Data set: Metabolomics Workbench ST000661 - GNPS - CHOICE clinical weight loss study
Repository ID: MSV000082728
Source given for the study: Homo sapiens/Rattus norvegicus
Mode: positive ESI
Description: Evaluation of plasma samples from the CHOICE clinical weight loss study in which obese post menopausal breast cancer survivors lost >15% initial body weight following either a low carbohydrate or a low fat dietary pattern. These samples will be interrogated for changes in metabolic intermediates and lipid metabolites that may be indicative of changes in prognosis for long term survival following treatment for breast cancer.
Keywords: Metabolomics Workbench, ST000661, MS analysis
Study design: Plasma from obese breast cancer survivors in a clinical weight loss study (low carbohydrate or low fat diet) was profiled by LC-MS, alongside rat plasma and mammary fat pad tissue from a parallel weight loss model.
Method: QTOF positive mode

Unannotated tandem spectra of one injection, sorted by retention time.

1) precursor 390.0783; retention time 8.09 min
116.9687 -- 514,
117.9725 -- 164,
152.9902 -- 42,
195.0368 -- 998,
196.0401 -- 999,
372.0563 -- 406

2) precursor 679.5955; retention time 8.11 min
59.0644 -- 252,
59.0680 -- 110,
382.2963 -- 56,
408.3239 -- 38,
574.4921 -- 159,
603.5812 -- 70,
679.5917 -- 999

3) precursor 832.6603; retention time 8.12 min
184.0726 -- 79,
185.0763 -- 10,
283.2841 -- 10,
359.2639 -- 15,
387.2903 -- 14,
448.3514 -- 14,
627.5344 -- 26,
632.6279 -- 18,
649.5132 -- 138,
649.5660 -- 15,
649.6667 -- 12,
650.6379 -- 6,
651.6454 -- 21,
652.6595 -- 69,
652.6858 -- 6,
669.6505 -- 15,
670.6594 -- 91,
691.6332 -- 9,
773.5072 -- 116,
773.5308 -- 33,
789.5834 -- 17,
829.9480 -- 10,
830.0070 -- 7,
832.6711 -- 999

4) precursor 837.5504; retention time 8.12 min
217.0177 -- 43,
643.5262 -- 120,
654.6158 -- 620,
778.6102 -- 999,
837.5432 -- 50

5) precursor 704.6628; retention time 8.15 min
59.0642 -- 37,
59.0718 -- 152,
184.0722 -- 580,
184.0808 -- 115,
185.0760 -- 185,
462.2534 -- 109,
628.6346 -- 43,
686.5923 -- 133,
704.6653 -- 999

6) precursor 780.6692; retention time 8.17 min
184.0755 -- 47,
250.2522 -- 29,
250.2734 -- 15,
264.2701 -- 127,
282.2809 -- 10,
481.3929 -- 8,
597.4815 -- 59,
600.6133 -- 40,
602.6285 -- 48,
618.6312 -- 29,
721.4816 -- 78,
780.6700 -- 999

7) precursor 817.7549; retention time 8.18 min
184.0738 -- 999,
185.0764 -- 311,
186.0776 -- 111,
799.6959 -- 56,
815.1130 -- 60

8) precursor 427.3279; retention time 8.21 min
148.8871 -- 54,
217.0250 -- 197,
232.9865 -- 374,
243.1450 -- 69,
418.3247 -- 774,
427.3314 -- 999

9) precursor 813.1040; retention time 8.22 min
184.0748 -- 999,
252.2681 -- 136,
264.2674 -- 860,
265.2716 -- 349,
618.0545 -- 213,
619.0095 -- 925,
631.6226 -- 431,
632.6245 -- 324,
634.6271 -- 108,
650.6866 -- 328,
795.0611 -- 121

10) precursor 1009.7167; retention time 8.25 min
184.0735 -- 145,
815.6991 -- 999,
900.6789 -- 45,
1009.7277 -- 270

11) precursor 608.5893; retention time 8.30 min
236.2403 -- 742,
264.2755 -- 67,
414.2716 -- 209,
572.5747 -- 148,
590.5870 -- 999,
590.6071 -- 262

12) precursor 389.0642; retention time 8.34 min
116.9690 -- 362,
134.9787 -- 42,
195.0364 -- 999,
371.0554 -- 122,
389.0670 -- 51

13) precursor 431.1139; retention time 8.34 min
116.9695 -- 218,
134.9811 -- 82,
195.0363 -- 721,
237.0830 -- 999,
431.1149 -- 111

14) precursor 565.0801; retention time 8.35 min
195.0363 -- 313,
268.9491 -- 42,
310.9967 -- 49,
329.0062 -- 159,
371.0549 -- 999,
565.0790 -- 106

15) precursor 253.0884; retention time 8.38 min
59.0645 -- 380,
114.9539 -- 48,
116.9689 -- 778,
134.9797 -- 49,
195.0364 -- 999,
253.0910 -- 84

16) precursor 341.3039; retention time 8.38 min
57.0736 -- 43,
95.0880 -- 111,
95.1086 -- 111,
285.2927 -- 192,
341.3036 -- 999

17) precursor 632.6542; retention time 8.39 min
252.2691 -- 105,
264.2696 -- 999,
265.2687 -- 43,
282.2794 -- 219,
368.3850 -- 60,
602.6254 -- 49,
614.6198 -- 168

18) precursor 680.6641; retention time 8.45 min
59.0642 -- 162,
135.1182 -- 12,
264.2662 -- 19,
369.3468 -- 20,
381.2994 -- 59,
383.3179 -- 29,
407.3165 -- 10,
409.3304 -- 35,
435.3466 -- 22,
435.3618 -- 7,
495.2673 -- 9,
519.4286 -- 12,
547.4705 -- 49,
575.5038 -- 46,
586.5889 -- 15,
604.6008 -- 57,
607.3901 -- 43,
662.5800 -- 18,
662.6363 -- 10,
663.4520 -- 39,
670.6118 -- 60,
680.6644 -- 999

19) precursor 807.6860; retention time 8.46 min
59.0655 -- 77,
184.0734 -- 184,
184.0859 -- 43,
431.3195 -- 26,
443.0350 -- 20,
491.2881 -- 14,
508.4027 -- 35,
515.3057 -- 14,
536.4538 -- 15,
549.4864 -- 30,
589.4917 -- 15,
624.4955 -- 55,
624.5567 -- 87,
646.5529 -- 32,
646.5905 -- 24,
670.6087 -- 49,
722.4688 -- 34,
726.3538 -- 34,
747.4841 -- 92,
747.6064 -- 115,
748.5105 -- 103,
748.5673 -- 53,
748.5894 -- 17,
748.6202 -- 43,
790.6675 -- 27,
805.0052 -- 36,
805.1173 -- 74,
807.6846 -- 999

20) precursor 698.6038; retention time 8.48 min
147.1205 -- 27,
189.1624 -- 31,
229.1954 -- 34,
295.2235 -- 74,
369.3506 -- 540,
663.5846 -- 70,
680.5862 -- 89,
696.4083 -- 36,
698.6036 -- 999

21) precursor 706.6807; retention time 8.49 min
59.0646 -- 130,
184.0710 -- 20,
184.0819 -- 5,
264.2710 -- 14,
573.4711 -- 16,
580.3694 -- 6,
630.6162 -- 30,
630.6442 -- 7,
630.6813 -- 10,
646.5298 -- 10,
689.5924 -- 14,
706.6781 -- 999

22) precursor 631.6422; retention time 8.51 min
252.2713 -- 56,
262.2510 -- 160,
263.2550 -- 72,
264.2676 -- 999,
265.2722 -- 711,
265.2963 -- 72,
282.2797 -- 166,
283.2823 -- 99,
601.6201 -- 74,
613.6112 -- 329,
629.6114 -- 54

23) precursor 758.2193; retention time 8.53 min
147.0664 -- 20,
207.0327 -- 18,
221.0857 -- 37,
266.9982 -- 8,
281.0519 -- 185,
295.1042 -- 9,
299.0611 -- 8,
326.9680 -- 15,
341.0194 -- 84,
355.0705 -- 58,
415.0376 -- 67,
429.0894 -- 101,
503.1076 -- 143,
755.8224 -- 9,
758.2227 -- 999

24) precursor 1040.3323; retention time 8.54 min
207.0343 -- 16,
221.0849 -- 25,
223.0643 -- 11,
266.9960 -- 28,
281.0505 -- 112,
297.0787 -- 12,
299.0660 -- 13,
341.0162 -- 69,
341.0521 -- 13,
355.0705 -- 149,
371.1029 -- 183,
394.0410 -- 14,
415.0527 -- 34,
429.0893 -- 210,
445.1144 -- 126,
503.1165 -- 104,
519.1383 -- 27,
577.1257 -- 29,
963.2358 -- 99,
963.2534 -- 21,
963.2842 -- 24,
1040.3416 -- 999

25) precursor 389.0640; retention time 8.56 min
116.9687 -- 370,
134.9793 -- 50,
195.0366 -- 999,
371.0551 -- 166,
389.0650 -- 52

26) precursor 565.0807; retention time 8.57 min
116.9685 -- 41,
195.0359 -- 270,
268.9494 -- 43,
310.9976 -- 60,
329.0075 -- 161,
371.0547 -- 999,
565.0831 -- 65

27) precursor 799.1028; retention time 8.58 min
217.0179 -- 583,
411.0469 -- 999,
587.0530 -- 256,
605.0740 -- 343,
781.0860 -- 111,
799.0984 -- 166

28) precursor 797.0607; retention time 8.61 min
427.0145 -- 93,
516.9277 -- 47,
603.0281 -- 999,
797.0579 -- 425

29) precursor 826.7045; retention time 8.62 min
184.0735 -- 267,
185.0790 -- 60,
195.0359 -- 336,
252.2701 -- 84,
264.2686 -- 186,
467.2735 -- 55,
505.3923 -- 57,
595.4725 -- 139,
621.6141 -- 100,
623.4982 -- 90,
623.5198 -- 79,
625.5079 -- 64,
628.6315 -- 175,
630.6942 -- 64,
632.5696 -- 64,
632.6271 -- 112,
632.6569 -- 64,
643.6103 -- 97,
646.6410 -- 414,
646.6613 -- 309,
664.6738 -- 218,
766.6209 -- 158,
767.5938 -- 769,
808.3575 -- 54,
808.7023 -- 999

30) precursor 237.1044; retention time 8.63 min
88.9384 -- 57,
114.9532 -- 56,
116.9688 -- 999,
134.9787 -- 93,
195.0365 -- 777

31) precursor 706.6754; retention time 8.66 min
59.0622 -- 89,
121.0981 -- 55,
184.0748 -- 427,
261.2200 -- 80,
294.2758 -- 57,
337.2312 -- 152,
383.3231 -- 216,
385.3450 -- 618,
407.3200 -- 212,
409.3354 -- 285,
411.3441 -- 762,
433.3279 -- 483,
435.3735 -- 104,
463.3634 -- 71,
547.4748 -- 427,
573.4788 -- 119,
573.5016 -- 79,
580.3559 -- 200,
601.5211 -- 122,
629.5733 -- 250,
647.5508 -- 211,
688.5947 -- 43,
706.6765 -- 999

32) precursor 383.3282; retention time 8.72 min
69.0465 -- 29,
383.3314 -- 999

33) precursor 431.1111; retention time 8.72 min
116.9690 -- 233,
134.9803 -- 43,
195.0358 -- 698,
237.0831 -- 999,
431.1071 -- 137

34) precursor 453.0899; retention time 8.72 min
217.0161 -- 216,
259.0637 -- 999,
453.0866 -- 52

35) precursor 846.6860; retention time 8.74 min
184.0744 -- 165,
186.0753 -- 7,
193.0204 -- 7,
195.0413 -- 12,
473.3245 -- 15,
474.3316 -- 19,
516.2736 -- 16,
661.6077 -- 21,
701.5422 -- 18,
744.6182 -- 33,
744.6484 -- 12,
786.5742 -- 19,
786.6681 -- 8,
816.6171 -- 49,
828.7032 -- 10,
829.6863 -- 10,
846.6953 -- 999

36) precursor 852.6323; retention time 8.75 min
184.0736 -- 143,
217.0200 -- 56,
658.6104 -- 999,
793.6366 -- 53,
852.6389 -- 386

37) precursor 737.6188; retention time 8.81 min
59.0653 -- 113,
178.9985 -- 77,
179.9985 -- 58,
419.3380 -- 134,
431.2679 -- 136,
432.2795 -- 222,
579.5308 -- 187,
579.5654 -- 59,
638.6392 -- 83,
659.3864 -- 63,
677.4934 -- 64,
684.5717 -- 397,
701.5598 -- 87,
702.5839 -- 999,
720.5435 -- 44,
720.5881 -- 66,
735.2545 -- 67

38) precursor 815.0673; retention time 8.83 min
324.9074 -- 70,
427.0128 -- 561,
445.0229 -- 62,
603.0291 -- 999,
621.0405 -- 997,
797.0550 -- 597,
815.0698 -- 441

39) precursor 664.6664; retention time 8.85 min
264.2652 -- 48,
298.3067 -- 103,
369.3477 -- 57,
382.3605 -- 78,
440.2091 -- 83,
440.2280 -- 63,
495.2672 -- 88,
496.2648 -- 450,
496.2818 -- 133,
551.3290 -- 47,
552.3311 -- 199,
608.3942 -- 649,
629.5289 -- 706,
646.6485 -- 177,
646.6669 -- 227,
647.5342 -- 152,
647.5697 -- 152,
664.6594 -- 999

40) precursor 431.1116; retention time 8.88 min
116.9692 -- 244,
195.0352 -- 761,
237.0831 -- 999,
431.1112 -- 70

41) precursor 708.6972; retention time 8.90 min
59.0643 -- 201,
263.2361 -- 12,
264.2679 -- 18,
409.3307 -- 61,
411.3460 -- 128,
435.3465 -- 163,
437.3659 -- 33,
463.3820 -- 17,
465.3922 -- 10,
491.4098 -- 16,
521.4529 -- 18,
547.4727 -- 14,
575.5025 -- 165,
603.5349 -- 32,
632.6302 -- 60,
672.6291 -- 57,
708.6960 -- 999

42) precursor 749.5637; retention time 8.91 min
203.1049 -- 53,
432.3518 -- 685,
433.3508 -- 878,
450.3621 -- 137,
451.3678 -- 39,
632.6375 -- 93,
671.5883 -- 48,
731.5973 -- 50,
731.6088 -- 175,
731.6202 -- 50,
747.2026 -- 51,
749.5675 -- 999

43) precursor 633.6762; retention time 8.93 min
252.2696 -- 95,
253.2722 -- 68,
264.2685 -- 999,
265.2722 -- 773,
282.2794 -- 147,
283.2814 -- 128,
603.6261 -- 99,
615.6256 -- 325,
631.6425 -- 45

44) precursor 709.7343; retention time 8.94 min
59.0644 -- 999,
60.0710 -- 84,
264.2745 -- 120,
265.2726 -- 177,
323.2002 -- 358,
341.2084 -- 823,
409.3394 -- 278,
410.3326 -- 326,
411.3456 -- 364,
412.3488 -- 489,
435.3467 -- 205,
435.3828 -- 82,
436.3536 -- 504,
437.3618 -- 83,
438.3665 -- 124,
494.4234 -- 66,
521.4550 -- 203,
522.4588 -- 68,
549.4879 -- 69,
550.4879 -- 316,
575.5153 -- 95,
576.5107 -- 796,
603.5434 -- 146,
604.5418 -- 121,
632.6351 -- 335,
633.6439 -- 298,
650.6470 -- 189,
692.5926 -- 130

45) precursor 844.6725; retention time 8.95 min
116.9686 -- 66,
184.0737 -- 38,
195.0359 -- 850,
632.6292 -- 39,
786.5952 -- 40,
844.6753 -- 999

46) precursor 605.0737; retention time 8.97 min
217.0181 -- 999,
411.0473 -- 811,
587.0448 -- 78,
605.0707 -- 206

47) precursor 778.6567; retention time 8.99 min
193.0181 -- 70,
221.0483 -- 180,
461.2955 -- 99,
467.4127 -- 61,
473.3323 -- 360,
491.3366 -- 63,
495.4416 -- 73,
505.3929 -- 41,
547.4740 -- 58,
549.4805 -- 76,
575.4985 -- 123,
575.5203 -- 60,
577.5201 -- 70,
710.3856 -- 206,
713.5679 -- 48,
725.6093 -- 127,
731.5837 -- 60,
743.6204 -- 999,
761.6359 -- 149,
778.6595 -- 919

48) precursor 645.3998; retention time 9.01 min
348.8658 -- 259,
369.3568 -- 246,
450.9768 -- 999,
524.9620 -- 146,
524.9804 -- 195,
626.9868 -- 107,
627.0026 -- 427

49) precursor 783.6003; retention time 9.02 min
124.9977 -- 48,
184.0737 -- 999,
185.0755 -- 135,
600.5076 -- 122,
724.5044 -- 106,
781.1158 -- 120

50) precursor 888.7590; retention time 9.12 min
195.0362 -- 69,
571.4808 -- 22,
573.4745 -- 60,
574.4842 -- 17,
575.5022 -- 65,
589.4812 -- 93,
590.4897 -- 76,
591.4870 -- 103,
592.4969 -- 22,
593.4980 -- 37,
597.4896 -- 40,
599.4968 -- 72,
600.5126 -- 44,
601.5181 -- 69,
602.5302 -- 22,
603.5449 -- 44,
615.4866 -- 57,
615.5127 -- 31,
617.5135 -- 40,
717.4286 -- 14,
806.5674 -- 20,
810.5934 -- 21,
835.6960 -- 16,
853.7360 -- 253,
870.7227 -- 62,
871.7068 -- 16,
871.7355 -- 71,
888.7560 -- 999

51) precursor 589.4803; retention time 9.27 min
201.0431 -- 332,
263.2395 -- 126,
395.0735 -- 784,
589.4832 -- 999
